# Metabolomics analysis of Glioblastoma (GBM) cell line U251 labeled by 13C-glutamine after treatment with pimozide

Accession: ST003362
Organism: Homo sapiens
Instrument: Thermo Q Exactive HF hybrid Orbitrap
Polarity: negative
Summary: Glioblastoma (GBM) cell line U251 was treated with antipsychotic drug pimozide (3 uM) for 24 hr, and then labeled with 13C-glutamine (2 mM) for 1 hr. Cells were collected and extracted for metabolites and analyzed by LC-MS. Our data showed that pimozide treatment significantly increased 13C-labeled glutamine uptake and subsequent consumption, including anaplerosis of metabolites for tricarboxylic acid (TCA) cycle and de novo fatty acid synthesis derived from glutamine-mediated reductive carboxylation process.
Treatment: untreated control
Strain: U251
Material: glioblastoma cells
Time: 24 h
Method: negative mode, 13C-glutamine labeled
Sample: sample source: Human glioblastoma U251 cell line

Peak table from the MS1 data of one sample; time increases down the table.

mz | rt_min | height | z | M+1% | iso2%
657.124 | 1.69 | 5.2e5 | - | - | -
262.056 | 1.69 | 5.1e5 | - | - | -
409.063 | 1.69 | 3.5e5 | - | - | -
349.048 | 1.69 | 2.4e5 | - | - | -
371.050 | 1.69 | 1.9e5 | - | - | -
369.051 | 1.70 | 3.7e5 | - | - | -
401.062 | 1.70 | 2.6e5 | - | - | -
304.078 | 1.70 | 1.5e6 | 1 | 11 | -
364.035 | 1.70 | 1.2e6 | - | - | -
448.010 | 1.70 | 1.7e5 | - | - | -
396.045 | 1.70 | 8.9e5 | 1 | 16 | -
235.046 | 1.70 | 8.6e5 | - | - | -
331.068 | 1.70 | 1.8e5 | - | - | -
366.033 | 1.70 | 4.5e5 | - | - | -
332.071 | 1.70 | 1.6e5 | - | - | -
380.008 | 1.70 | 1.6e5 | - | - | -
386.017 | 1.71 | 1.6e6 | 1 | 14 | 40
365.037 | 1.71 | 1.9e5 | - | - | -
445.973 | 1.71 | 1.8e5 | - | - | -
286.068 | 1.71 | 1.8e5 | - | - | -
391.033 | 1.71 | 4.5e5 | - | - | -
401.991 | 1.71 | 2.5e5 | - | - | -
222.099 | 1.71 | 6.1e5 | - | - | -
134.036 | 1.71 | 6.1e5 | - | - | -
103.040 | 1.71 | 4.9e5 | - | - | -
253.059 | 1.71 | 2.2e5 | - | - | -
393.030 | 1.71 | 1.7e5 | - | - | -
71.014 | 1.72 | 1.8e5 | - | - | -
287.994 | 1.72 | 1.1e6 | 1 | 8 | 3
443.975 | 1.72 | 2.6e5 | - | - | -
309.976 | 1.72 | 2.3e5 | - | - | -
326.060 | 1.72 | 1.7e5 | - | - | -
115.004 | 1.72 | 1.3e6 | 1 | 5 | -
132.946 | 1.72 | 3.5e5 | - | - | -
204.988 | 1.72 | 3.4e5 | - | - | -
210.028 | 1.72 | 2.4e5 | - | - | -
226.970 | 1.72 | 1.5e5 | - | - | -
96.922 | 1.74 | 6.3e5 | - | - | -
180.973 | 1.74 | 4.3e5 | - | - | -
113.989 | 1.74 | 3.5e5 | - | - | -
150.887 | 1.74 | 3.5e5 | - | - | -
152.884 | 1.74 | 3.4e5 | - | - | -
108.902 | 1.74 | 2.8e5 | - | - | -
156.925 | 1.74 | 2.2e5 | - | - | -
238.932 | 1.74 | 1.8e5 | - | - | -
104.954 | 1.74 | 1.4e6 | - | - | -
154.919 | 1.74 | 3.3e5 | - | - | -
183.848 | 1.74 | 2.1e5 | - | - | -
204.004 | 1.74 | 1.7e5 | - | - | -
110.899 | 1.75 | 1.9e5 | - | - | -
154.928 | 1.75 | 6.5e5 | - | - | -
207.837 | 1.75 | 3.5e5 | - | - | -
170.944 | 1.75 | 2.2e5 | - | - | -
198.808 | 1.75 | 1.8e5 | - | - | -
255.822 | 1.76 | 2.7e5 | - | - | -
248.960 | 1.76 | 2.0e5 | - | - | -
193.815 | 1.76 | 3.8e5 | - | - | -
205.840 | 1.76 | 3.8e5 | - | - | -
257.819 | 1.76 | 2.6e5 | - | - | -
118.931 | 1.76 | 1.9e5 | - | - | -
201.802 | 1.76 | 7.8e5 | - | - | -
127.870 | 1.76 | 2.2e5 | - | - | -
179.841 | 1.76 | 1.5e5 | - | - | -
128.960 | 1.77 | 6.2e5 | - | - | -
209.021 | 1.77 | 1.9e5 | - | - | -
164.957 | 1.77 | 2.8e5 | - | - | -
155.874 | 1.77 | 1.8e5 | - | - | -
124.007 | 1.77 | 2.2e5 | - | - | -
250.973 | 1.81 | 3.6e5 | - | - | -
112.012 | 1.81 | 2.0e5 | - | - | -
248.978 | 1.81 | 1.4e6 | 1 | 9 | -
252.992 | 1.81 | 7.8e5 | 1 | 20 | 36
270.960 | 1.81 | 6.2e5 | 1 | 11 | 28
259.006 | 1.81 | 5.3e5 | - | - | -
225.061 | 1.81 | 3.4e5 | - | - | -
280.989 | 1.81 | 2.7e5 | - | - | -
113.015 | 1.81 | 2.2e5 | - | - | -
83.025 | 1.81 | 1.7e5 | - | - | -
285.002 | 1.81 | 1.6e5 | - | - | -
251.989 | 1.81 | 1.6e5 | - | - | -
328.919 | 1.81 | 1.6e5 | - | - | -
115.022 | 1.82 | 8.7e5 | - | - | -
114.019 | 1.82 | 7.3e5 | - | - | -
148.980 | 1.82 | 5.1e5 | - | - | -
173.009 | 1.82 | 4.0e5 | - | - | -
176.057 | 1.82 | 4.0e5 | - | - | -
274.973 | 1.82 | 3.7e5 | - | - | -
217.015 | 1.82 | 3.5e5 | - | - | -
213.002 | 1.82 | 3.4e5 | - | - | -
263.020 | 1.82 | 2.2e5 | - | - | -
201.038 | 1.82 | 2.0e5 | - | - | -
177.023 | 1.82 | 1.8e5 | 1 | 20 | -
98.956 | 1.82 | 1.7e5 | - | - | -
409.042 | 1.82 | 1.5e5 | - | - | -
146.983 | 1.83 | 1.4e6 | - | - | -
187.042 | 1.83 | 2.8e5 | - | - | -
628.056 | 1.89 | 2.8e5 | - | - | -
231.999 | 1.94 | 1.6e5 | - | - | -
127.870 | 1.95 | 2.8e5 | - | - | -
215.886 | 1.95 | 3.4e5 | - | - | -
158.847 | 1.96 | 9.4e5 | - | - | -
213.889 | 1.97 | 5.3e5 | - | - | -
180.900 | 1.97 | 1.9e5 | - | - | -
125.873 | 1.97 | 4.1e5 | - | - | -
198.808 | 1.97 | 2.0e5 | - | - | -
193.815 | 1.97 | 4.1e5 | - | - | -
163.840 | 1.99 | 3.4e5 | - | - | -
83.025 | 2.00 | 1.7e5 | - | - | -
201.802 | 2.00 | 8.1e5 | - | - | -
166.833 | 2.00 | 5.1e5 | - | - | -
161.843 | 2.03 | 3.4e5 | - | - | -
289.067 | 2.07 | 6.2e5 | 1 | 12 | -
311.050 | 2.07 | 1.5e5 | - | - | -
206.002 | 2.11 | 1.6e5 | - | - | -
148.044 | 2.11 | 1.5e6 | - | - | -
205.840 | 2.12 | 4.0e5 | - | - | -
216.031 | 2.12 | 3.6e5 | - | - | -
207.837 | 2.13 | 3.9e5 | - | - | -
126.936 | 2.14 | 2.0e5 | - | - | -
215.051 | 2.20 | 1.5e5 | - | - | -
199.097 | 2.20 | 1.5e5 | - | - | -
253.083 | 2.20 | 1.2e6 | 1 | 11 | -
185.082 | 2.20 | 3.4e5 | 1 | 5 | -
129.056 | 2.21 | 2.4e5 | - | - | -
211.097 | 2.21 | 2.1e5 | - | - | -
255.066 | 2.21 | 2.0e5 | - | - | -
187.098 | 2.21 | 1.9e5 | - | - | -
259.816 | 2.21 | 1.8e5 | - | - | -
179.841 | 2.22 | 1.9e5 | - | - | -
255.822 | 2.22 | 5.0e5 | - | - | -
257.819 | 2.23 | 5.1e5 | - | - | -
181.838 | 2.23 | 1.5e5 | - | - | -
121.029 | 2.24 | 3.6e5 | - | - | -
278.152 | 2.25 | 3.4e5 | 1 | 14 | 33
295.890 | 2.26 | 3.2e5 | - | - | -
288.876 | 2.26 | 1.5e5 | - | - | -
290.873 | 2.26 | 1.5e5 | - | - | -
293.894 | 2.28 | 3.4e5 | - | - | -
171.066 | 2.28 | 1.8e5 | - | - | -
131.045 | 2.29 | 1.6e5 | - | - | -
127.001 | 2.29 | 5.0e5 | - | - | -
201.040 | 2.29 | 3.1e5 | - | - | -
191.011 | 2.29 | 2.4e5 | - | - | -
169.029 | 2.29 | 2.3e5 | - | - | -
130.051 | 2.30 | 3.0e5 | - | - | -
132.049 | 2.30 | 2.6e5 | - | - | -
206.067 | 2.30 | 1.7e5 | - | - | -
178.054 | 2.30 | 1.5e5 | - | - | -
204.944 | 2.31 | 1.7e5 | - | - | -
386.017 | 2.31 | 2.5e5 | - | - | -
148.034 | 2.31 | 2.2e5 | - | - | -
152.047 | 2.34 | 5.1e5 | - | - | -
396.046 | 2.34 | 2.2e5 | - | - | -
344.032 | 2.34 | 2.1e5 | - | - | -
248.023 | 2.34 | 2.1e5 | - | - | -
333.075 | 2.35 | 7.9e5 | - | - | -
364.035 | 2.36 | 2.1e5 | - | - | -
308.071 | 2.37 | 9.7e5 | - | - | -
312.096 | 2.37 | 5.1e5 | - | - | -
177.041 | 2.38 | 4.0e5 | - | - | -
228.160 | 2.39 | 4.9e5 | 1 | 15 | -
159.103 | 2.39 | 2.1e5 | - | - | -
157.051 | 2.40 | 4.4e5 | 1 | 5 | -
205.942 | 2.40 | 3.7e5 | 1 | 10 | 56
131.071 | 2.40 | 1.6e5 | - | - | -
228.993 | 2.40 | 1.7e5 | - | - | -
214.145 | 2.40 | 1.3e6 | 1 | 11 | -
145.087 | 2.40 | 3.0e5 | 1 | 7 | -
113.003 | 2.41 | 2.5e5 | - | - | -
177.023 | 2.42 | 1.3e6 | - | - | -
175.016 | 2.42 | 2.5e5 | - | - | -
129.019 | 2.43 | 1.0e6 | - | - | -
178.026 | 2.43 | 2.9e5 | - | - | -
166.015 | 2.43 | 2.3e5 | - | - | -
133.033 | 2.43 | 4.2e5 | - | - | -
176.019 | 2.43 | 2.8e5 | - | - | -
261.072 | 2.44 | 1.7e5 | - | - | -
231.062 | 2.45 | 3.1e5 | - | - | -
309.088 | 2.45 | 2.9e5 | - | - | -
160.062 | 2.46 | 9.6e5 | - | - | -
117.056 | 2.46 | 2.5e5 | - | - | -
613.161 | 2.47 | 1.6e5 | - | - | -
313.088 | 2.48 | 3.1e5 | - | - | -
310.090 | 2.52 | 2.3e5 | - | - | -
304.078 | 2.55 | 1.6e5 | - | - | -
71.014 | 2.56 | 2.5e5 | - | - | -
114.019 | 2.56 | 3.9e5 | - | - | -
217.016 | 2.56 | 2.0e5 | - | - | -
176.057 | 2.56 | 1.5e5 | - | - | -
118.014 | 2.57 | 5.5e5 | - | - | -
182.989 | 2.57 | 3.9e5 | - | - | -
187.005 | 2.57 | 2.5e5 | - | - | -
74.024 | 2.57 | 2.1e5 | - | - | -
172.963 | 2.57 | 1.8e5 | - | - | -
111.009 | 2.58 | 1.1e6 | - | - | -
217.083 | 2.58 | 5.7e5 | - | - | -
162.023 | 2.59 | 4.0e5 | - | - | -
346.055 | 2.61 | 2.1e5 | 1 | 9 | -
86.008 | 2.65 | 1.5e5 | - | - | -
134.865 | 2.65 | 8.2e5 | - | - | -
168.067 | 2.66 | 3.7e5 | - | - | -
132.868 | 2.71 | 8.6e5 | - | - | -
136.863 | 2.71 | 3.2e5 | - | - | -
190.929 | 2.73 | 6.4e5 | - | - | -
159.030 | 2.73 | 2.1e5 | - | - | -
259.005 | 2.78 | 2.8e5 | 1 | 6 | -
137.036 | 2.79 | 1.9e5 | - | - | -
146.939 | 2.86 | 3.2e5 | - | - | -
348.898 | 2.90 | 1.9e5 | 1 | 8 | -
350.895 | 2.91 | 1.7e5 | 1 | 9 | -
186.114 | 2.93 | 2.9e5 | - | - | -
275.845 | 2.96 | 6.1e5 | 1 | 7 | 92
281.855 | 2.96 | 4.4e5 | - | - | -
115.004 | 2.96 | 1.6e6 | 1 | 7 | 11
130.051 | 2.96 | 1.5e5 | - | - | -
119.017 | 2.96 | 1.1e6 | - | - | -
118.014 | 2.96 | 2.1e5 | - | - | -
289.067 | 2.97 | 3.3e5 | - | - | -
279.839 | 2.97 | 1.7e5 | - | - | -
332.893 | 2.97 | 1.6e5 | - | - | -
293.893 | 2.97 | 8.0e5 | - | - | -
295.890 | 3.00 | 7.5e5 | - | - | -
288.876 | 3.00 | 3.3e5 | - | - | -
297.887 | 3.00 | 2.4e5 | - | - | -
201.039 | 3.00 | 1.7e5 | - | - | -
290.873 | 3.00 | 3.1e5 | - | - | -
69.009 | 3.03 | 2.6e5 | - | - | -
160.062 | 3.07 | 3.4e5 | - | - | -
279.858 | 3.08 | 6.0e5 | - | - | -
169.834 | 3.19 | 1.8e5 | - | - | -
183.835 | 3.19 | 2.3e5 | - | - | -
200.805 | 3.21 | 2.2e5 | - | - | -
198.808 | 3.23 | 4.2e5 | - | - | -
193.816 | 3.24 | 9.4e5 | - | - | -
196.811 | 3.24 | 3.5e5 | - | - | -
203.799 | 3.26 | 1.6e5 | - | - | -
127.870 | 3.27 | 4.7e5 | - | - | -
181.838 | 3.29 | 6.9e5 | - | - | -
177.845 | 3.30 | 1.9e5 | - | - | -
203.844 | 3.31 | 1.9e5 | - | - | -
422.087 | 3.31 | 1.5e5 | - | - | -
179.841 | 3.32 | 8.2e5 | - | - | -
172.843 | 3.32 | 4.9e5 | - | - | -
161.850 | 3.32 | 2.0e5 | - | - | -
256.822 | 3.32 | 1.7e5 | - | - | -
176.837 | 3.32 | 1.6e5 | - | - | -
125.873 | 3.32 | 7.9e5 | - | - | -
259.816 | 3.35 | 7.5e5 | - | - | -
258.818 | 3.35 | 1.5e5 | - | - | -
215.868 | 3.37 | 6.2e5 | 1 | 6 | -
174.840 | 3.37 | 4.8e5 | - | - | -
163.897 | 3.38 | 3.1e5 | - | - | -
163.847 | 3.38 | 1.8e5 | - | - | -
209.834 | 3.38 | 9.1e5 | - | - | -
119.908 | 3.42 | 2.6e5 | - | - | -
217.865 | 3.42 | 4.0e5 | - | - | -
277.860 | 3.43 | 4.8e5 | 1 | 8 | -
281.874 | 3.43 | 2.3e5 | - | - | -
283.871 | 3.43 | 2.0e5 | - | - | -
259.004 | 3.46 | 1.7e5 | - | - | -
290.929 | 3.47 | 4.1e5 | - | - | -
292.926 | 3.47 | 3.6e5 | - | - | -
276.017 | 3.47 | 1.7e5 | 1 | 6 | 21
198.075 | 3.47 | 3.5e5 | 1 | 8 | -
213.010 | 3.49 | 1.5e5 | - | - | -
119.026 | 3.50 | 2.8e5 | - | - | -
118.023 | 3.50 | 2.1e5 | - | - | -
279.039 | 3.51 | 1.1e6 | 1 | 11 | 33
243.062 | 3.51 | 2.4e5 | 1 | 13 | -
340.908 | 3.51 | 1.8e5 | 1 | 14 | 94
159.030 | 3.52 | 1.7e5 | - | - | -
238.025 | 3.53 | 2.0e5 | - | - | -
248.054 | 3.54 | 8.1e5 | 1 | 13 | -
193.073 | 3.54 | 1.7e5 | - | - | -
174.041 | 3.55 | 2.2e5 | - | - | -
173.009 | 3.56 | 2.4e5 | - | - | -
130.051 | 3.59 | 9.5e5 | - | - | -
287.981 | 3.60 | 1.8e5 | - | - | -
342.044 | 3.60 | 1.6e6 | 1 | 13 | -
191.020 | 3.60 | 6.8e5 | - | - | -
231.931 | 3.60 | 5.9e5 | 1 | 15 | 2
419.987 | 3.60 | 5.8e5 | 1 | 23 | 15
240.051 | 3.60 | 5.8e5 | 1 | 13 | -
195.033 | 3.60 | 3.8e5 | 1 | 22 | -
137.036 | 3.60 | 3.2e5 | - | - | -
325.079 | 3.60 | 2.5e5 | - | - | -
110.025 | 3.60 | 2.0e5 | - | - | -
402.985 | 3.60 | 1.8e5 | 1 | 20 | -
418.979 | 3.60 | 1.6e5 | - | - | -
579.027 | 3.63 | 2.0e5 | - | - | -
147.030 | 3.68 | 2.4e5 | - | - | -
154.062 | 3.69 | 2.5e5 | - | - | -
257.819 | 3.76 | 9.0e5 | - | - | -
205.840 | 3.76 | 6.2e5 | - | - | -
179.841 | 3.76 | 2.3e5 | - | - | -
153.869 | 3.76 | 1.6e6 | - | - | -
155.866 | 3.76 | 1.0e6 | - | - | -
255.822 | 3.76 | 9.5e5 | - | - | -
207.837 | 3.76 | 5.8e5 | - | - | -
178.978 | 3.76 | 4.2e5 | - | - | -
125.873 | 3.76 | 2.7e5 | - | - | -
206.973 | 3.76 | 2.0e5 | - | - | -
157.863 | 3.76 | 1.9e5 | - | - | -
209.834 | 3.76 | 1.8e5 | - | - | -
127.870 | 3.76 | 1.6e5 | - | - | -
118.924 | 3.77 | 3.8e5 | - | - | -
259.816 | 3.77 | 3.1e5 | - | - | -
181.838 | 3.77 | 1.9e5 | - | - | -
215.868 | 3.77 | 3.1e5 | - | - | -
201.802 | 3.77 | 5.3e5 | - | - | -
193.816 | 3.77 | 2.7e5 | - | - | -
217.865 | 3.77 | 2.0e5 | - | - | -
145.924 | 3.78 | 1.6e5 | - | - | -
204.043 | 3.80 | 2.6e5 | - | - | -
150.056 | 3.81 | 2.1e5 | - | - | -
175.025 | 3.82 | 2.3e5 | 1 | 10 | -
294.923 | 3.86 | 1.9e5 | - | - | -
285.072 | 3.86 | 1.6e5 | - | - | -
100.926 | 3.88 | 1.6e5 | - | - | -
99.926 | 3.88 | 1.3e6 | - | - | -
303.083 | 3.88 | 1.1e6 | 1 | 12 | 2
290.929 | 3.88 | 5.9e5 | - | - | -
292.926 | 3.88 | 5.6e5 | - | - | -
103.015 | 3.89 | 2.7e5 | - | - | -
154.869 | 3.89 | 1.8e5 | - | - | -
162.023 | 3.89 | 5.6e5 | - | - | -
173.926 | 3.89 | 2.4e5 | - | - | -
213.880 | 3.91 | 1.5e5 | - | - | -
213.010 | 3.92 | 4.1e5 | - | - | -
205.036 | 3.93 | 1.6e5 | - | - | -
198.075 | 3.97 | 5.3e5 | - | - | -
276.017 | 3.97 | 2.4e5 | - | - | -
144.965 | 3.97 | 1.6e5 | - | - | -
149.995 | 3.99 | 1.2e6 | 1 | 5 | -
139.002 | 4.01 | 2.7e5 | - | - | -
238.981 | 4.03 | 1.8e5 | - | - | -
253.083 | 4.06 | 3.4e5 | 1 | 15 | -
130.051 | 4.07 | 9.2e5 | 1 | 6 | -
124.955 | 4.08 | 2.4e5 | - | - | -
98.949 | 4.09 | 1.1e6 | - | - | -
100.946 | 4.10 | 3.3e5 | - | - | -
180.989 | 4.10 | 2.7e5 | - | - | -
308.998 | 4.11 | 3.1e5 | - | - | -
244.985 | 4.11 | 3.7e5 | - | - | -
98.956 | 4.12 | 3.3e5 | - | - | -
128.997 | 4.13 | 1.6e5 | - | - | -
192.991 | 4.13 | 2.0e5 | - | - | -
217.976 | 4.14 | 2.5e5 | - | - | -
291.007 | 4.14 | 3.7e5 | 1 | 9 | -
373.011 | 4.14 | 1.8e5 | - | - | -
194.989 | 4.14 | 1.2e6 | 1 | 5 | -
162.999 | 4.14 | 2.3e5 | - | - | -
168.989 | 4.15 | 5.6e5 | - | - | -
293.179 | 4.15 | 5.0e5 | 1 | 16 | -
212.979 | 4.15 | 3.4e5 | - | - | -
309.174 | 4.15 | 2.4e5 | 1 | 16 | -
341.004 | 4.15 | 2.2e5 | - | - | -
279.163 | 4.15 | 2.2e5 | 1 | 15 | -
238.025 | 4.15 | 2.1e5 | - | - | -
426.968 | 4.15 | 1.7e5 | - | - | -
353.200 | 4.15 | 1.5e5 | - | - | -
276.991 | 4.15 | 3.0e5 | - | - | -
355.021 | 4.15 | 1.7e5 | - | - | -
149.987 | 4.16 | 3.1e5 | - | - | -
137.036 | 4.16 | 3.6e5 | - | - | -
383.122 | 4.16 | 2.1e5 | 1 | 21 | -
323.013 | 4.16 | 2.0e5 | - | - | -
181.070 | 4.17 | 1.2e6 | - | - | -
248.054 | 4.17 | 7.3e5 | - | - | -
130.993 | 4.18 | 1.2e6 | 1 | 3 | -
259.001 | 4.18 | 5.3e5 | 1 | 7 | -
118.993 | 4.18 | 1.1e6 | - | - | -
174.999 | 4.18 | 1.7e5 | - | - | -
181.014 | 4.19 | 2.5e5 | 1 | 12 | -
226.995 | 4.20 | 6.2e5 | 1 | 7 | -
209.085 | 4.20 | 5.3e5 | 1 | 10 | -
103.040 | 4.20 | 3.4e5 | - | - | -
347.103 | 4.20 | 3.1e5 | 1 | 16 | -
339.200 | 4.20 | 2.9e5 | 1 | 21 | -
273.016 | 4.20 | 2.2e5 | 1 | 12 | 13
115.040 | 4.20 | 1.7e5 | - | - | -
138.971 | 4.21 | 2.8e5 | - | - | -
131.091 | 4.22 | 4.1e5 | - | - | -
241.010 | 4.22 | 3.4e5 | - | - | -
240.974 | 4.22 | 3.6e5 | - | - | -
311.168 | 4.23 | 4.6e5 | 1 | 22 | -
208.985 | 4.23 | 2.7e5 | - | - | -
272.981 | 4.23 | 2.2e5 | - | - | -
127.001 | 4.24 | 4.3e5 | - | - | -
209.004 | 4.24 | 3.7e5 | - | - | -
325.184 | 4.24 | 7.7e5 | 1 | 20 | -
176.998 | 4.24 | 7.0e5 | 1 | 4 | -
92.996 | 4.24 | 2.8e5 | - | - | -
128.018 | 4.24 | 1.3e6 | - | - | -
172.007 | 4.24 | 4.8e5 | - | - | -
162.999 | 4.24 | 2.9e5 | - | - | -
297.153 | 4.24 | 1.6e5 | 1 | 19 | -
244.137 | 4.24 | 3.4e5 | 1 | 18 | -
165.019 | 4.24 | 2.6e5 | - | - | -
170.987 | 4.25 | 2.2e5 | - | - | -
